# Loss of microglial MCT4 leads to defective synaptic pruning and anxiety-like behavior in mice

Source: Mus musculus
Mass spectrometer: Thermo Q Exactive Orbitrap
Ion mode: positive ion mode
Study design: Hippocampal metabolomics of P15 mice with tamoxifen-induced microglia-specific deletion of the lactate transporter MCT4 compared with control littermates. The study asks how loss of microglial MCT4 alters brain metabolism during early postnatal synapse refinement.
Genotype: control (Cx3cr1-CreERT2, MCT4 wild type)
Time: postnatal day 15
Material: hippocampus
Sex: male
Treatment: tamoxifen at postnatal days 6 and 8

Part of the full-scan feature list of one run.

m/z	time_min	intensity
89.507	1.02	4.9e6
113.964	1.02	1.7e7
70.013	1.02	1.3e6
83.061	1.04	8.8e6
113.964	1.05	1.7e7
89.507	1.08	4.3e6
159.969	1.08	2.2e6
70.013	1.11	1.2e6
90.526	1.13	1.3e7
83.060	1.13	1.1e7
81.521	1.13	4.0e6
159.969	1.13	2.5e6
158.003	1.13	1.3e6
98.512	1.13	2.0e7
113.964	1.13	1.8e7
89.507	1.13	5.4e6
125.986	1.13	3.9e6
166.087	1.13	2.2e6
97.992	1.13	2.2e6
109.023	1.13	1.9e6
70.013	1.13	1.2e6
91.028	1.13	8.8e5
120.081	1.14	2.1e6
167.013	1.16	5.6e6
139.018	1.16	2.7e6
97.992	1.16	2.4e6
143.040	1.16	1.7e6
130.008	1.16	7.6e5
83.060	1.17	1.5e7
98.512	1.18	1.6e7
102.034	1.19	2.0e7
109.023	1.19	1.9e6
143.040	1.20	1.5e6
90.526	1.22	1.2e7
89.507	1.22	5.8e6
120.081	1.22	1.8e6
98.512	1.24	2.0e7
111.039	1.24	2.8e6
81.521	1.25	3.3e6
159.969	1.25	2.5e6
79.018	1.27	2.1e6
89.507	1.30	4.2e6
70.013	1.30	1.4e6
159.969	1.32	3.2e6
90.526	1.33	1.3e7
141.959	1.33	6.6e6
81.521	1.33	3.0e6
70.013	1.33	1.3e6
113.964	1.34	1.7e7
90.526	1.35	1.3e7
79.018	1.35	2.8e6
120.024	1.35	1.1e6
70.013	1.37	1.4e6
88.023	1.37	9.0e5
81.521	1.39	3.0e6
143.997	1.39	2.1e6
83.060	1.43	8.6e6
99.531	1.43	2.8e6
102.034	1.44	1.4e7
131.974	1.44	7.2e6
159.969	1.44	3.8e6
81.521	1.44	3.0e6
111.039	1.44	1.9e6
89.507	1.44	4.2e6
98.512	1.45	1.9e7
98.512	1.51	1.9e7
159.969	1.52	3.5e6
81.521	1.52	2.9e6
98.512	1.53	2.0e7
102.034	1.53	1.5e7
83.060	1.55	1.2e7
89.507	1.55	4.9e6
81.521	1.55	2.7e6
182.985	1.57	1.5e7
90.526	1.57	9.7e6
180.990	1.57	8.3e5
131.974	1.57	6.9e6
158.962	1.57	1.5e6
128.951	1.57	7.8e5
111.968	1.58	9.6e5
113.964	1.59	1.8e7
99.531	1.59	2.2e6
97.515	1.59	1.3e6
90.526	1.61	9.2e6
89.507	1.61	4.1e6
81.521	1.62	2.3e6
220.118	1.62	7.3e5
194.118	1.67	2.6e6
89.507	1.69	5.8e6
98.512	1.69	2.0e7
81.521	1.69	2.5e6
99.014	1.69	1.3e6
153.139	1.71	2.6e6
298.097	1.71	2.2e6
239.149	1.71	7.9e5
188.071	1.72	1.0e7
205.097	1.72	8.9e6
300.202	1.72	7.6e5
344.228	1.73	1.1e6
150.128	1.73	7.3e5
112.018	1.74	1.2e6
154.990	1.74	4.6e7
102.034	1.74	2.0e7
89.507	1.74	8.0e6
111.020	1.74	3.3e6
102.536	1.74	1.7e6
246.170	1.74	1.3e6
137.988	1.74	1.0e6
139.988	1.74	8.7e5
83.060	1.75	6.6e7
139.018	1.75	5.3e6
152.995	1.75	2.8e6
111.519	1.75	1.6e6
138.996	1.75	1.3e6
111.039	1.75	2.5e6
130.159	1.75	1.8e6
155.991	1.75	8.2e5
89.507	1.76	7.9e6
201.160	1.78	5.4e6
109.023	1.78	5.0e6
109.522	1.78	9.6e5
110.020	1.79	7.6e7
84.064	1.79	4.0e6
223.142	1.79	8.0e5
110.522	1.79	6.5e6
198.128	1.79	8.0e5
122.547	1.80	4.8e6
204.106	1.80	1.1e6
83.061	1.80	9.1e7
114.074	1.80	1.5e6
81.520	1.80	1.3e6
110.519	1.80	8.1e5
69.045	1.81	8.1e5
196.017	1.81	5.3e6
131.534	1.81	9.6e5
224.012	1.81	8.5e5
83.060	1.84	1.2e8
84.064	1.84	6.1e6
130.534	1.84	1.4e6
84.058	1.84	1.0e6
105.043	1.84	9.1e5
154.990	1.85	2.8e7
114.074	1.85	2.3e6
144.982	1.85	1.2e6
190.072	1.86	7.4e5
83.060	1.86	1.2e8
544.340	1.87	1.3e6
257.222	1.88	8.8e5
407.756	1.88	8.3e5
183.078	1.90	3.4e6
98.984	1.90	9.3e5
140.011	1.90	8.5e5
83.060	1.91	1.0e8
110.522	1.91	1.3e6
76.039	1.91	1.1e6
760.586	1.92	4.3e6
734.570	1.92	8.1e5
810.602	1.92	7.7e5
83.060	1.92	7.9e7
110.020	1.94	6.9e6
83.060	1.95	4.8e7
83.061	1.99	1.0e7
83.060	2.11	2.5e6
263.082	2.11	8.8e5
83.060	2.21	2.3e6
83.060	2.30	2.0e6
144.982	2.40	7.6e5
83.060	2.43	2.5e6
83.060	2.56	3.0e6
760.586	2.56	1.1e6
144.982	2.56	9.1e5
144.982	2.63	6.9e5
83.060	2.67	2.8e6
83.060	2.71	2.2e6
83.060	2.73	2.7e6
83.060	2.78	2.5e6
282.279	2.82	5.5e6
83.060	2.92	2.2e6
83.060	3.00	2.0e6
144.982	3.02	9.6e5
144.982	3.08	8.0e5
83.060	3.08	2.1e6
83.060	3.12	2.1e6
144.982	3.15	1.1e6
144.982	3.18	1.0e6
144.982	3.26	1.1e6
105.042	3.30	8.3e5
105.042	3.33	7.6e5
83.060	3.38	1.5e6
105.042	3.38	1.0e6
144.982	3.41	1.5e6
144.982	3.45	2.3e6
83.060	3.47	1.5e6
105.042	3.47	1.3e6
83.061	3.52	1.1e6
105.042	3.61	9.7e5
83.061	3.69	1.3e6
144.982	3.71	1.3e6
83.060	3.71	1.3e6
83.060	3.73	1.6e6
